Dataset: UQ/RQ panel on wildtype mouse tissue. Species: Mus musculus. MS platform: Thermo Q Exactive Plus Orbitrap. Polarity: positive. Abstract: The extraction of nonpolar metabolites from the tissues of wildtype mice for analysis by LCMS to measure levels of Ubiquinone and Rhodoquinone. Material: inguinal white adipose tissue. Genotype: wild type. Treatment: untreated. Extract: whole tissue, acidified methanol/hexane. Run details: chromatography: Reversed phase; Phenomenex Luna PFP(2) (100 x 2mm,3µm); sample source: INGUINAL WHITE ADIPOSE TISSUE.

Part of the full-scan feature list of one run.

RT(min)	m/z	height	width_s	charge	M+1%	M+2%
6.28	987.7	2.1e4	20	1	67	-
6.28	643.5	1.6e4	6	-	-	-
6.28	661.5	1.5e4	36	-	-	-
6.28	897.2	1.5e4	10	-	-	-
6.28	670.6	1.5e4	6	-	-	-
6.28	656.5	1.3e4	9	-	-	-
6.28	700.6	1.2e4	18	-	-	-
6.28	729.5	1.1e4	10	-	-	-
6.28	633.6	1.1e4	15	-	-	-
6.29	686.4	3.5e4	12	-	-	-
6.29	938.2	2.7e4	13	-	-	-
6.29	951.2	2.2e4	7	1	70	-
6.29	854.7	2.0e4	2	-	-	-
6.29	675.5	2.0e4	14	-	-	-
6.29	757.6	1.6e4	9	-	-	-
6.29	805.6	1.1e4	19	-	-	-
6.29	821.7	9.7e3	3	-	-	-
6.30	898.2	1.5e4	7	-	-	-
6.30	818.6	9.8e3	46	-	-	-
6.31	918.2	1.0e4	6	-	-	-
6.32	977.7	1.0e4	14	-	-	-
6.32	824.6	9.8e3	17	-	-	-
6.32	608.6	9.2e3	4	-	-	-
6.33	650.4	3.9e4	16	-	-	-
6.33	829.7	2.5e4	6	1	45	-
6.33	939.2	2.2e4	7	-	-	-
6.33	912.2	2.1e4	13	-	-	-
6.33	773.6	1.9e4	24	-	-	-
6.33	815.6	1.2e4	5	-	-	-
6.33	833.6	1.1e4	7	-	-	-
6.33	699.5	1.1e4	16	-	-	-
6.34	766.5	2.4e4	17	-	-	-
6.34	905.2	1.3e4	16	-	-	-
6.34	684.5	1.0e4	47	-	-	-
6.35	884.2	1.6e4	12	1	79	-
6.35	624.4	1.5e4	14	-	-	-
6.35	771.6	1.2e4	6	-	-	-
6.36	628.5	2.7e4	22	-	-	-
6.36	659.5	1.7e4	4	-	-	-
6.36	913.2	1.5e4	14	-	-	-
